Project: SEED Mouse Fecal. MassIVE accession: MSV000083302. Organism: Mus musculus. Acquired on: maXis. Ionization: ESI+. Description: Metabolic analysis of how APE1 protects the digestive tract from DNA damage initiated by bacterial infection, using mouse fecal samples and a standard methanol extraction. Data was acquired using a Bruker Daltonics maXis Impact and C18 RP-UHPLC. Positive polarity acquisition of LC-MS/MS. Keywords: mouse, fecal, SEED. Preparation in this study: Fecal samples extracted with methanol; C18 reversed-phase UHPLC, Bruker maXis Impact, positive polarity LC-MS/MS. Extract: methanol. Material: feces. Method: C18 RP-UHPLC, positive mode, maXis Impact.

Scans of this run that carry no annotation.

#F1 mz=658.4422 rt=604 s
mz:658.4389 int:999
mz:621.4127 int:11
mz:563.3727 int:12
mz:505.3302 int:16
mz:447.2900 int:20
mz:395.2503 int:14
mz:389.2480 int:22
mz:329.1546 int:15
mz:197.0783 int:10
mz:181.0828 int:17
mz:175.1313 int:18
mz:157.1211 int:15
mz:137.0566 int:11
mz:123.0401 int:28
mz:117.0906 int:17
mz:115.0739 int:14
mz:99.0795 int:15
mz:87.0430 int:11

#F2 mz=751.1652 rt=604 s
mz:751.1625 int:999
mz:737.4966 int:8
mz:736.4915 int:7
mz:679.4545 int:11
mz:621.4119 int:10
mz:563.3652 int:9
mz:505.3289 int:11
mz:447.2866 int:10
mz:389.2469 int:8
mz:233.1724 int:10
mz:177.1115 int:9
mz:175.1304 int:12
mz:157.1203 int:7
mz:133.0843 int:9
mz:123.0400 int:12
mz:117.0893 int:18
mz:99.0794 int:7
mz:87.0439 int:9

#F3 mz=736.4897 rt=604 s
mz:736.4884 int:999
mz:679.4590 int:7
mz:651.4216 int:6
mz:449.2665 int:6
mz:447.2900 int:7
mz:431.2732 int:6
mz:329.1535 int:8
mz:233.1720 int:6
mz:197.1131 int:7
mz:197.0770 int:7
mz:175.1314 int:14
mz:157.1230 int:9
mz:137.0569 int:7
mz:133.0844 int:12
mz:123.0407 int:9
mz:117.0907 int:21
mz:99.0798 int:11
mz:87.0436 int:6

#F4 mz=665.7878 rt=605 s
mz:621.4145 int:562
mz:563.3704 int:529
mz:505.3307 int:509
mz:504.3244 int:520
mz:475.2986 int:449
mz:447.2893 int:764
mz:446.2825 int:523
mz:438.2849 int:441
mz:417.2602 int:555
mz:409.2645 int:634
mz:389.2466 int:663
mz:388.2408 int:488
mz:329.1558 int:476
mz:197.0769 int:526
mz:181.0829 int:468
mz:137.0575 int:456
mz:123.0403 int:999
mz:117.0905 int:512

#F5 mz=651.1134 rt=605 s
mz:649.4178 int:999
mz:511.3287 int:202
mz:505.3325 int:187
mz:482.3134 int:206
mz:453.2914 int:200
mz:447.2871 int:229
mz:438.2845 int:233
mz:424.2671 int:248
mz:419.2560 int:205
mz:409.2632 int:235
mz:395.2480 int:200
mz:389.2461 int:252
mz:366.2272 int:167
mz:197.0762 int:180
mz:175.1319 int:184
mz:137.0565 int:178
mz:123.0404 int:277
mz:117.0904 int:234

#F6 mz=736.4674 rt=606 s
mz:736.4658 int:999
mz:679.4376 int:8
mz:563.3527 int:7
mz:505.3163 int:9
mz:454.2654 int:7
mz:447.2744 int:12
mz:389.2382 int:8
mz:255.1087 int:7
mz:233.1663 int:9
mz:197.0718 int:11
mz:193.0773 int:7
mz:175.1261 int:15
mz:157.1162 int:10
mz:133.0805 int:11
mz:123.0366 int:11
mz:117.0874 int:14
mz:115.0715 int:8
mz:99.0769 int:9

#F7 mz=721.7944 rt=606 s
mz:721.7903 int:999
mz:719.9452 int:23
mz:719.6923 int:42
mz:719.4399 int:80
mz:719.1907 int:81
mz:718.9394 int:45
mz:389.2357 int:11
mz:329.1429 int:11
mz:255.1103 int:12
mz:233.1652 int:13
mz:177.1088 int:10
mz:175.1254 int:20
mz:157.1178 int:13
mz:123.0375 int:14
mz:117.0863 int:28
mz:115.0703 int:11
mz:108.0812 int:9
mz:99.0760 int:9

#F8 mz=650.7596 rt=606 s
mz:537.2598 int:641
mz:511.3158 int:533
mz:482.2972 int:725
mz:453.2758 int:986
mz:447.2763 int:929
mz:438.2723 int:700
mz:424.2550 int:723
mz:419.2441 int:661
mz:409.2538 int:634
mz:395.2354 int:999
mz:389.2386 int:542
mz:366.2165 int:534
mz:329.1473 int:653
mz:197.0708 int:593
mz:175.1259 int:666
mz:137.0516 int:573
mz:123.0366 int:703
mz:117.0863 int:805

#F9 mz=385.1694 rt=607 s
mz:385.1700 int:241
mz:255.1105 int:999
mz:253.0944 int:324
mz:237.1015 int:226
mz:223.0873 int:120
mz:209.0716 int:117
mz:197.0709 int:346
mz:195.0935 int:186
mz:183.0554 int:500
mz:181.0764 int:374
mz:179.0612 int:234
mz:165.0460 int:142
mz:164.0735 int:146
mz:138.0601 int:134
mz:137.0898 int:119
mz:137.0523 int:270
mz:123.0367 int:618
mz:121.0596 int:347

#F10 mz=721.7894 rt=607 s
mz:721.7870 int:999
mz:719.9330 int:12
mz:719.6847 int:26
mz:719.4387 int:29
mz:719.1862 int:44
mz:718.9362 int:19
mz:679.4304 int:9
mz:491.2964 int:9
mz:447.2741 int:17
mz:389.2329 int:11
mz:255.1079 int:10
mz:209.0699 int:8
mz:197.0709 int:9
mz:175.1261 int:15
mz:157.1144 int:10
mz:123.0363 int:14
mz:117.0860 int:15
mz:99.0767 int:10

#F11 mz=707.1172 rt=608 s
mz:707.1125 int:999
mz:705.3332 int:14
mz:704.4271 int:14
mz:704.1669 int:15
mz:563.3499 int:14
mz:477.2840 int:13
mz:447.2735 int:17
mz:329.1422 int:16
mz:255.1099 int:14
mz:233.1642 int:22
mz:197.0715 int:16
mz:181.0753 int:16
mz:175.1260 int:28
mz:157.1152 int:19
mz:137.0522 int:16
mz:123.0374 int:17
mz:117.0858 int:29
mz:115.0707 int:14

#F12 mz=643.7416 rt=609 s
mz:643.7398 int:999
mz:621.3947 int:13
mz:563.3508 int:13
mz:491.2960 int:14
mz:460.2796 int:13
mz:447.2725 int:16
mz:389.2343 int:15
mz:375.2203 int:12
mz:329.1425 int:19
mz:255.1083 int:16
mz:237.0986 int:12
mz:209.0683 int:15
mz:197.0676 int:19
mz:181.0753 int:12
mz:175.1248 int:11
mz:137.0515 int:21
mz:123.0356 int:35
mz:117.0852 int:15

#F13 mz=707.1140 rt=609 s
mz:707.1110 int:999
mz:679.4288 int:12
mz:621.3901 int:11
mz:505.3145 int:11
mz:447.2753 int:14
mz:439.2573 int:10
mz:389.2338 int:10
mz:329.1421 int:10
mz:255.1073 int:10
mz:233.1639 int:10
mz:197.0688 int:11
mz:195.0906 int:10
mz:175.1250 int:19
mz:157.1139 int:11
mz:123.0360 int:12
mz:117.0851 int:15
mz:115.0703 int:11
mz:87.0394 int:10

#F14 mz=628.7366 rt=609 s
mz:628.7314 int:999
mz:621.3905 int:26
mz:563.3470 int:25
mz:505.3119 int:34
mz:467.2851 int:21
mz:438.2700 int:21
mz:389.2329 int:24
mz:329.1413 int:39
mz:255.1088 int:26
mz:237.1015 int:19
mz:209.0693 int:21
mz:197.0691 int:23
mz:195.0898 int:29
mz:181.0757 int:35
mz:175.1255 int:23
mz:137.0512 int:20
mz:123.0365 int:41
mz:117.0861 int:43

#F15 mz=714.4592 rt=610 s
mz:679.4285 int:486
mz:548.3272 int:541
mz:519.3121 int:512
mz:490.2888 int:641
mz:461.2668 int:728
mz:447.2737 int:785
mz:438.2667 int:538
mz:432.2514 int:521
mz:409.2475 int:442
mz:403.2298 int:607
mz:389.2359 int:592
mz:380.2279 int:488
mz:374.2101 int:441
mz:195.0915 int:490
mz:175.1249 int:660
mz:133.0800 int:518
mz:123.0366 int:663
mz:117.0860 int:999

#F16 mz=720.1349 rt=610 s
mz:717.4471 int:356
mz:717.1115 int:793
mz:716.7778 int:999
mz:716.4415 int:934
mz:679.4263 int:268
mz:563.3501 int:236
mz:519.3074 int:212
mz:505.3103 int:329
mz:490.2901 int:218
mz:461.2735 int:262
mz:447.2716 int:292
mz:432.2484 int:263
mz:403.2346 int:211
mz:389.2341 int:252
mz:197.0700 int:215
mz:175.1248 int:313
mz:123.0360 int:304
mz:117.0860 int:348

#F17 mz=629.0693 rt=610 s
mz:629.0673 int:999
mz:627.5048 int:30
mz:627.3842 int:46
mz:621.3899 int:22
mz:563.3543 int:23
mz:505.3132 int:28
mz:467.2890 int:17
mz:447.2774 int:35
mz:438.2688 int:18
mz:389.2368 int:22
mz:329.1431 int:16
mz:197.0716 int:16
mz:195.0908 int:16
mz:181.0762 int:16
mz:175.1252 int:17
mz:137.0517 int:16
mz:123.0369 int:20
mz:117.0868 int:20

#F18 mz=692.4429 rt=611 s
mz:692.4381 int:999
mz:679.4261 int:14
mz:563.3503 int:15
mz:505.3153 int:13
mz:447.2715 int:18
mz:446.2654 int:11
mz:389.2339 int:14
mz:329.1434 int:24
mz:255.1064 int:13
mz:233.1649 int:11
mz:197.0714 int:18
mz:175.1262 int:22
mz:157.1155 int:16
mz:137.0512 int:11
mz:123.0365 int:21
mz:117.0859 int:24
mz:115.0711 int:16
mz:108.0813 int:11

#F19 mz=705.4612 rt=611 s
mz:702.4375 int:578
mz:702.1027 int:999
mz:701.7678 int:788
mz:679.4318 int:355
mz:621.3917 int:284
mz:563.3527 int:285
mz:505.3141 int:345
mz:497.2969 int:336
mz:468.2806 int:266
mz:447.2734 int:401
mz:410.2394 int:301
mz:389.2335 int:324
mz:197.0698 int:226
mz:175.1250 int:332
mz:157.1156 int:238
mz:123.0365 int:254
mz:117.0852 int:361
mz:99.0772 int:253

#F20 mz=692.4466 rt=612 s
mz:692.4434 int:999
mz:679.4404 int:14
mz:621.3990 int:12
mz:563.3583 int:12
mz:505.3154 int:15
mz:475.2912 int:9
mz:447.2771 int:13
mz:417.2505 int:10
mz:409.2518 int:9
mz:405.2332 int:9
mz:389.2360 int:10
mz:329.1466 int:10
mz:209.0706 int:9
mz:175.1269 int:14
mz:123.0391 int:11
mz:117.0871 int:18
mz:115.0711 int:13
mz:99.0778 int:13

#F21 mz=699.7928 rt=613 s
mz:697.4304 int:999
mz:697.1786 int:912
mz:696.9286 int:571
mz:526.3193 int:480
mz:505.3156 int:412
mz:497.3042 int:485
mz:468.2810 int:604
mz:467.2936 int:453
mz:447.2795 int:603
mz:438.2723 int:434
mz:410.2440 int:596
mz:389.2377 int:507
mz:381.2246 int:519
mz:380.2316 int:453
mz:175.1277 int:420
mz:137.0520 int:417
mz:123.0376 int:597
mz:117.0865 int:536

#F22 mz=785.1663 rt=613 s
mz:785.1648 int:999
mz:783.4918 int:7
mz:737.4750 int:7
mz:621.3902 int:6
mz:563.3495 int:8
mz:556.3357 int:8
mz:505.3076 int:8
mz:447.2708 int:9
mz:389.2329 int:6
mz:197.0724 int:7
mz:181.0766 int:7
mz:175.1255 int:9
mz:157.1179 int:7
mz:133.0798 int:10
mz:123.0364 int:11
mz:117.0869 int:6
mz:115.0713 int:6
mz:99.0766 int:11

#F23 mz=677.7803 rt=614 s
mz:677.7767 int:999
mz:675.9267 int:29
mz:675.6771 int:52
mz:675.4269 int:125
mz:675.1748 int:112
mz:674.9249 int:81
mz:621.4106 int:15
mz:505.3217 int:19
mz:447.2819 int:19
mz:389.2417 int:22
mz:233.1695 int:18
mz:197.0737 int:15
mz:175.1298 int:16
mz:123.0388 int:17
mz:117.0893 int:28
mz:115.0727 int:15
mz:108.0842 int:16
mz:99.0789 int:13

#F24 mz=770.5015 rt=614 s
mz:770.5004 int:999
mz:767.4888 int:11
mz:766.7257 int:7
mz:563.3554 int:7
mz:476.2854 int:6
mz:468.2921 int:7
mz:447.2703 int:9
mz:329.1483 int:7
mz:237.1059 int:8
mz:233.1700 int:6
mz:197.0735 int:9
mz:175.1289 int:12
mz:157.1203 int:8
mz:137.0526 int:7
mz:133.0830 int:7
mz:123.0386 int:9
mz:117.0881 int:11
mz:115.0731 int:9

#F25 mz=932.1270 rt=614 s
mz:932.1263 int:999
mz:930.6174 int:15
mz:878.5656 int:11
mz:878.2295 int:14
mz:877.8965 int:27
mz:877.5648 int:16
mz:853.5710 int:12
mz:795.5267 int:13
mz:737.4875 int:16
mz:679.4470 int:21
mz:621.4103 int:14
mz:563.3669 int:17
mz:505.3251 int:11
mz:447.2845 int:16
mz:389.2440 int:12
mz:186.1205 int:9
mz:175.1295 int:12
mz:117.0894 int:9

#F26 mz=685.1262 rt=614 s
mz:679.4432 int:586
mz:533.3356 int:612
mz:505.3256 int:600
mz:504.3188 int:845
mz:475.2945 int:855
mz:463.2762 int:558
mz:447.2826 int:998
mz:446.2746 int:876
mz:438.2772 int:714
mz:417.2579 int:792
mz:409.2577 int:863
mz:389.2450 int:999
mz:388.2360 int:599
mz:329.1514 int:673
mz:175.1279 int:722
mz:137.0544 int:654
mz:123.0386 int:872
mz:117.0891 int:715

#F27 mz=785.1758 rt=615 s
mz:785.1752 int:999
mz:679.4401 int:9
mz:621.4001 int:11
mz:585.3585 int:10
mz:563.3605 int:8
mz:505.3193 int:9
mz:498.2979 int:9
mz:469.2796 int:7
mz:447.2770 int:8
mz:411.2336 int:7
mz:389.2420 int:8
mz:255.1136 int:8
mz:181.0783 int:9
mz:175.1288 int:14
mz:133.0833 int:11
mz:123.0384 int:11
mz:117.0885 int:13
mz:87.0425 int:9

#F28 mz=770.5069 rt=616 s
mz:770.5054 int:999
mz:755.4928 int:8
mz:737.4944 int:7
mz:679.4482 int:8
mz:621.4062 int:7
mz:563.3628 int:9
mz:534.3297 int:7
mz:505.3216 int:8
mz:476.2899 int:6
mz:447.2843 int:11
mz:233.1718 int:7
mz:181.0814 int:10
mz:175.1327 int:9
mz:157.1201 int:7
mz:123.0404 int:11
mz:117.0892 int:14
mz:115.0734 int:7
mz:99.0793 int:9

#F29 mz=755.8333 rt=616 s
mz:755.8307 int:999
mz:753.4918 int:8
mz:711.4452 int:6
mz:679.4496 int:6
mz:447.2891 int:8
mz:431.2707 int:7
mz:255.1164 int:7
mz:197.0754 int:8
mz:181.0816 int:7
mz:175.1312 int:11
mz:157.1201 int:7
mz:137.0558 int:6
mz:133.0843 int:9
mz:123.0405 int:12
mz:117.0899 int:14
mz:115.0737 int:10
mz:99.0788 int:7
mz:87.0435 int:7

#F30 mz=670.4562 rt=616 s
mz:563.3748 int:398
mz:511.3276 int:488
mz:505.3279 int:472
mz:482.3083 int:623
mz:477.2956 int:578
mz:453.2853 int:670
mz:447.2884 int:549
mz:438.2824 int:552
mz:424.2670 int:724
mz:419.2565 int:623
mz:395.2458 int:865
mz:389.2472 int:622
mz:380.2409 int:493
mz:361.2141 int:469
mz:237.1050 int:449
mz:175.1301 int:582
mz:123.0396 int:608
mz:117.0890 int:999

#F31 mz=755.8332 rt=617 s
mz:755.8328 int:999
mz:737.4926 int:7
mz:595.3634 int:6
mz:483.2983 int:7
mz:447.2874 int:9
mz:438.2813 int:6
mz:425.2533 int:7
mz:409.2625 int:7
mz:329.1555 int:6
mz:197.0756 int:6
mz:175.1293 int:10
mz:157.1202 int:7
mz:137.0558 int:6
mz:133.0839 int:10
mz:123.0402 int:10
mz:117.0893 int:11
mz:115.0733 int:7
mz:99.0792 int:6

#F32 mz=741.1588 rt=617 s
mz:741.1570 int:999
mz:737.4867 int:9
mz:621.4113 int:8
mz:505.3294 int:10
mz:490.3095 int:7
mz:477.2967 int:7
mz:255.1165 int:9
mz:197.0747 int:8
mz:195.0956 int:7
mz:181.0799 int:8
mz:175.1302 int:15
mz:157.1201 int:12
mz:133.0837 int:9
mz:123.0402 int:11
mz:117.0893 int:12
mz:115.0735 int:8
mz:99.0792 int:9
mz:87.0437 int:8

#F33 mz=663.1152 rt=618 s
mz:663.1086 int:999
mz:621.4105 int:15
mz:563.3688 int:14
mz:505.3263 int:17
mz:447.2872 int:23
mz:402.2556 int:13
mz:389.2473 int:20
mz:343.1712 int:13
mz:329.1549 int:15
mz:255.1169 int:18
mz:197.0755 int:23
mz:181.0814 int:16
mz:175.1308 int:25
mz:157.1203 int:13
mz:137.0564 int:16
mz:123.0400 int:27
mz:117.0903 int:24
mz:115.0745 int:17

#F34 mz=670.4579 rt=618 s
mz:511.3295 int:531
mz:482.3096 int:506
mz:467.3044 int:570
mz:453.2886 int:668
mz:447.2877 int:530
mz:438.2833 int:651
mz:424.2662 int:999
mz:395.2470 int:702
mz:389.2435 int:602
mz:380.2405 int:490
mz:361.2155 int:453
mz:329.1539 int:716
mz:255.1168 int:562
mz:195.0957 int:497
mz:181.0811 int:597
mz:137.0557 int:556
mz:123.0396 int:666
mz:117.0893 int:540

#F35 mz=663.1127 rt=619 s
mz:663.1104 int:999
mz:563.3740 int:11
mz:505.3306 int:15
mz:467.3031 int:10
mz:460.2979 int:17
mz:447.2875 int:20
mz:433.2723 int:12
mz:431.2781 int:12
mz:402.2548 int:12
mz:389.2488 int:13
mz:197.0777 int:16
mz:195.0993 int:10
mz:181.0821 int:10
mz:175.1320 int:15
mz:157.1198 int:10
mz:137.0568 int:14
mz:123.0398 int:20
mz:117.0903 int:22

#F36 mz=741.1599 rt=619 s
mz:741.1589 int:999
mz:739.4757 int:6
mz:737.4983 int:8
mz:679.4523 int:7
mz:621.4192 int:7
mz:563.3729 int:7
mz:519.3250 int:9
mz:505.3289 int:7
mz:467.3047 int:7
mz:461.2863 int:9
mz:447.2890 int:10
mz:432.2683 int:8
mz:403.2464 int:7
mz:389.2474 int:7
mz:233.1741 int:7
mz:175.1311 int:11
mz:157.1210 int:7
mz:117.0895 int:13

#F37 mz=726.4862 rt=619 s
mz:726.4839 int:999
mz:723.4703 int:24
mz:723.2198 int:29
mz:722.9675 int:48
mz:722.7140 int:20
mz:677.7864 int:9
mz:563.3708 int:9
mz:447.2887 int:11
mz:395.2472 int:9
mz:329.1539 int:12
mz:209.0763 int:10
mz:181.0808 int:12
mz:175.1322 int:11
mz:157.1200 int:11
mz:123.0403 int:18
mz:117.0895 int:15
mz:108.0844 int:9
mz:99.0803 int:10

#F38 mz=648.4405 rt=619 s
mz:648.4352 int:999
mz:645.5338 int:23
mz:621.4131 int:26
mz:563.3754 int:25
mz:505.3300 int:25
mz:447.2916 int:32
mz:389.2504 int:24
mz:341.1531 int:20
mz:329.1531 int:36
mz:313.1953 int:18
mz:255.1163 int:23
mz:197.0758 int:24
mz:195.0985 int:18
mz:181.0820 int:31
mz:175.1323 int:31
mz:137.0548 int:22
mz:123.0409 int:36
mz:117.0902 int:28

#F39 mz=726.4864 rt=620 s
mz:726.4851 int:999
mz:723.7144 int:8
mz:723.4686 int:20
mz:723.2204 int:21
mz:722.9662 int:29
mz:722.7194 int:12
mz:563.3732 int:10
mz:468.2964 int:8
mz:447.2914 int:13
mz:389.2444 int:10
mz:381.2342 int:8
mz:197.0777 int:7
mz:181.0814 int:8
mz:175.1310 int:11
mz:123.0407 int:18
mz:117.0906 int:15
mz:115.0755 int:8
mz:99.0792 int:8

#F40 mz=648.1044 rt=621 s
mz:648.1019 int:999
mz:621.4148 int:17
mz:563.3743 int:19
mz:505.3332 int:21
mz:496.3268 int:15
mz:467.3047 int:16
mz:447.2924 int:27
mz:438.2841 int:23
mz:409.2609 int:15
mz:389.2481 int:30
mz:380.2412 int:14
mz:329.1565 int:30
mz:197.0767 int:14
mz:175.1322 int:18
mz:123.0407 int:25
mz:117.0905 int:16
mz:108.0845 int:15
mz:99.0798 int:13

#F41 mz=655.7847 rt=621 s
mz:653.6793 int:482
mz:653.4248 int:999
mz:653.1718 int:990
mz:652.9211 int:941
mz:467.3029 int:366
mz:460.2965 int:483
mz:447.2894 int:374
mz:438.2823 int:386
mz:433.2736 int:306
mz:431.2772 int:323
mz:409.2638 int:258
mz:402.2559 int:279
mz:389.2496 int:289
mz:380.2423 int:254
mz:181.0814 int:286
mz:175.1325 int:275
mz:123.0410 int:461
mz:117.0901 int:293

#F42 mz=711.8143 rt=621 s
mz:711.8093 int:999
mz:709.4711 int:14
mz:621.4117 int:13
mz:505.3371 int:13
mz:389.2447 int:14
mz:369.1892 int:12
mz:329.1551 int:18
mz:233.1742 int:15
mz:197.0767 int:22
mz:181.0822 int:15
mz:175.1316 int:23
mz:157.1214 int:14
mz:137.0558 int:14
mz:123.0407 int:27
mz:117.0900 int:19
mz:115.0742 int:14
mz:108.0857 int:12
mz:87.0432 int:14

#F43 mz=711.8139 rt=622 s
mz:711.8114 int:999
mz:679.4595 int:10
mz:505.3338 int:12
mz:447.2929 int:15
mz:446.2790 int:10
mz:389.2497 int:12
mz:329.1580 int:10
mz:233.1740 int:13
mz:197.0753 int:11
mz:181.0830 int:11
mz:175.1317 int:12
mz:157.1210 int:12
mz:137.0575 int:13
mz:133.0851 int:9
mz:123.0409 int:18
mz:117.0908 int:20
mz:115.0752 int:14
mz:108.0851 int:11

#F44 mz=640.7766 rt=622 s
mz:621.4144 int:387
mz:563.3699 int:350
mz:525.3486 int:444
mz:505.3305 int:594
mz:496.8309 int:336
mz:496.3251 int:539
mz:467.3072 int:719
mz:447.2932 int:866
mz:438.7869 int:388
mz:438.2859 int:999
mz:409.7659 int:340
mz:409.2645 int:907
mz:389.2483 int:580
mz:380.2465 int:758
mz:351.2232 int:343
mz:175.1320 int:365
mz:123.0413 int:501
mz:117.0901 int:448

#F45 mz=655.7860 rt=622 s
mz:653.6794 int:352
mz:653.4252 int:832
mz:653.1758 int:999
mz:652.9223 int:595
mz:467.3091 int:295
mz:460.3005 int:297
mz:447.2923 int:323
mz:438.2854 int:347
mz:433.2769 int:318
mz:431.2784 int:261
mz:409.2633 int:251
mz:402.2580 int:293
mz:389.2472 int:272
mz:380.2458 int:296
mz:329.1543 int:396
mz:197.0787 int:244
mz:181.0824 int:290
mz:123.0407 int:362

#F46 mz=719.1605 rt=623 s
mz:662.7795 int:622
mz:526.3379 int:698
mz:505.3326 int:594
mz:497.3184 int:741
mz:496.3283 int:587
mz:468.2975 int:877
mz:467.3066 int:498
mz:447.2925 int:822
mz:439.7765 int:529
mz:439.2776 int:680
mz:438.2862 int:679
mz:410.2565 int:781
mz:409.2623 int:579
mz:391.2284 int:487
mz:389.2495 int:583
mz:381.2343 int:503
mz:175.1329 int:534
mz:117.0907 int:999

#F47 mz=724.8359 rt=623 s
mz:722.9669 int:583
mz:722.7193 int:746
mz:722.4683 int:442
mz:721.8183 int:739
mz:721.4794 int:999
mz:721.1398 int:947
mz:679.4550 int:389
mz:563.3743 int:382
mz:526.3381 int:435
mz:505.3322 int:619
mz:497.3182 int:469
mz:447.2896 int:526
mz:439.2745 int:358
mz:409.2636 int:411
mz:389.2489 int:486
mz:175.1314 int:596
mz:123.0412 int:511
mz:117.0907 int:582

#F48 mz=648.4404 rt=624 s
mz:648.4395 int:999
mz:621.4165 int:16
mz:563.3760 int:15
mz:505.3321 int:20
mz:496.3268 int:9
mz:467.3079 int:13
mz:447.2931 int:25
mz:438.2868 int:15
mz:409.7685 int:9
mz:409.2656 int:15
mz:389.2500 int:15
mz:380.2440 int:13
mz:329.1555 int:10
mz:313.1969 int:8
mz:197.0789 int:8
mz:175.1323 int:9
mz:123.0412 int:8
mz:117.0902 int:14

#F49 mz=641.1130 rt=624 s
mz:621.4164 int:397
mz:563.3736 int:440
mz:525.3489 int:500
mz:505.3346 int:677
mz:496.3288 int:554
mz:467.8112 int:418
mz:467.3082 int:852
mz:447.2910 int:999
mz:438.2863 int:823
mz:409.2657 int:931
mz:389.2502 int:815
mz:380.7446 int:358
mz:380.2448 int:763
mz:371.2407 int:368
mz:351.2247 int:499
mz:175.1332 int:383
mz:123.0411 int:406
mz:117.0905 int:509

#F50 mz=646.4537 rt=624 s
mz:621.4162 int:976
mz:563.3770 int:746
mz:505.3367 int:760
mz:496.3286 int:600
mz:467.8103 int:460
mz:467.3100 int:859
mz:447.2921 int:999
mz:438.2866 int:922
mz:409.7682 int:424
mz:409.2661 int:917
mz:389.2500 int:863
mz:380.2439 int:567
mz:331.2090 int:411
mz:329.1558 int:653
mz:255.1185 int:433
mz:175.1317 int:531
mz:123.0420 int:759
mz:117.0905 int:542

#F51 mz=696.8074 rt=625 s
mz:696.8029 int:999
mz:648.4388 int:18
mz:648.1045 int:14
mz:621.4147 int:14
mz:563.3754 int:13
mz:535.3415 int:14
mz:505.3350 int:18
mz:447.2901 int:18
mz:329.1552 int:17
mz:233.1746 int:16
mz:197.0780 int:17
mz:181.0832 int:17
mz:175.1331 int:24
mz:157.1213 int:19
mz:137.0580 int:14
mz:123.0408 int:29
mz:117.0904 int:26
mz:108.0851 int:14

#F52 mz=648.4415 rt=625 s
mz:648.4412 int:999
mz:645.6763 int:10
mz:645.4224 int:11
mz:621.4194 int:12
mz:563.3757 int:16
mz:525.3535 int:9
mz:505.3343 int:16
mz:496.3310 int:8
mz:467.3082 int:13
mz:447.2946 int:17
mz:438.2877 int:19
mz:409.7674 int:9
mz:409.2683 int:14
mz:389.2526 int:15
mz:380.2459 int:13
mz:329.1575 int:13
mz:313.1985 int:9
mz:123.0417 int:9

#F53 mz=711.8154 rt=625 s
mz:711.8149 int:999
mz:695.4542 int:6
mz:679.4617 int:10
mz:621.4158 int:9
mz:563.3761 int:9
mz:505.3324 int:11
mz:475.3028 int:10
mz:447.2950 int:13
mz:446.2854 int:11
mz:417.2634 int:11
mz:409.2644 int:8
mz:405.2455 int:8
mz:389.2513 int:8
mz:380.2447 int:8
mz:175.1328 int:12
mz:157.1223 int:7
mz:123.0413 int:9
mz:117.0907 int:12

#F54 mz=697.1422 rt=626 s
mz:697.1392 int:999
mz:679.4620 int:12
mz:621.4199 int:8
mz:563.3757 int:10
mz:505.3360 int:10
mz:482.3150 int:9
mz:467.3090 int:10
mz:453.2924 int:9
mz:447.2946 int:14
mz:438.2856 int:11
mz:424.2719 int:10
mz:389.2490 int:9
mz:181.0832 int:11
mz:175.1336 int:13
mz:123.0412 int:9
mz:117.0912 int:15
mz:115.0758 int:9
mz:99.0808 int:10

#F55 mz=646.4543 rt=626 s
mz:621.4205 int:593
mz:563.3806 int:550
mz:525.3487 int:449
mz:505.3340 int:732
mz:496.3329 int:460
mz:467.3114 int:549
mz:447.2922 int:999
mz:438.2888 int:726
mz:409.7703 int:372
mz:409.2658 int:621
mz:389.2523 int:995
mz:380.2429 int:445
mz:329.1582 int:810
mz:255.1197 int:432
mz:197.0775 int:461
mz:137.0573 int:513
mz:123.0418 int:477
mz:117.0907 int:447

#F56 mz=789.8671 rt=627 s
mz:789.8654 int:999
mz:737.5060 int:7
mz:679.4560 int:7
mz:621.4095 int:8
mz:563.3698 int:7
mz:505.3270 int:9
mz:447.2895 int:11
mz:255.1210 int:6
mz:237.1076 int:6
mz:209.0782 int:7
mz:197.0784 int:8
mz:175.1335 int:8
mz:157.1212 int:6
mz:133.0864 int:6
mz:123.0422 int:10
mz:117.0918 int:12
mz:99.0814 int:8
mz:89.0606 int:8

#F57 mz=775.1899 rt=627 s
mz:775.1903 int:999
mz:773.3881 int:6
mz:737.5010 int:6
mz:541.3464 int:6
mz:504.3323 int:6
mz:497.3187 int:6
mz:482.3129 int:7
mz:439.2759 int:7
mz:417.2615 int:7
mz:388.2439 int:6
mz:329.1568 int:6
mz:197.0797 int:6
mz:175.1327 int:7
mz:157.1225 int:8
mz:133.0871 int:7
mz:123.0411 int:11
mz:117.0906 int:9
mz:99.0791 int:7

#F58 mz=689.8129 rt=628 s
mz:679.4642 int:472
mz:540.3568 int:475
mz:511.3343 int:682
mz:496.3294 int:493
mz:482.3135 int:538
mz:453.2934 int:844
mz:447.2945 int:751
mz:438.2895 int:593
mz:424.2713 int:999
mz:419.2658 int:540
mz:409.2667 int:588
mz:395.2512 int:615
mz:389.2529 int:764
mz:329.1592 int:777
mz:197.0790 int:673
mz:137.0568 int:449
mz:123.0414 int:574
mz:117.0920 int:506

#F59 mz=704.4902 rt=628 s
mz:700.9631 int:814
mz:648.4427 int:872
mz:533.3459 int:680
mz:504.3271 int:847
mz:475.3053 int:795
mz:463.2909 int:708
mz:447.2940 int:999
mz:446.2856 int:930
mz:417.2654 int:910
mz:409.2640 int:681
mz:389.2490 int:784
mz:388.2446 int:706
mz:329.1577 int:799
mz:255.1210 int:814
mz:197.0788 int:817
mz:193.0843 int:671
mz:123.0416 int:755
mz:117.0913 int:770

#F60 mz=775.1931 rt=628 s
mz:775.1915 int:999
mz:737.5013 int:8
mz:679.4611 int:6
mz:621.4203 int:6
mz:505.3336 int:6
mz:439.2803 int:6
mz:255.1212 int:6
mz:209.0777 int:8
mz:197.0793 int:7
mz:177.1127 int:6
mz:175.1329 int:7
mz:157.1226 int:6
mz:137.0586 int:6
mz:133.0853 int:7
mz:123.0418 int:11
mz:117.0915 int:12
mz:99.0813 int:6
mz:87.0444 int:7
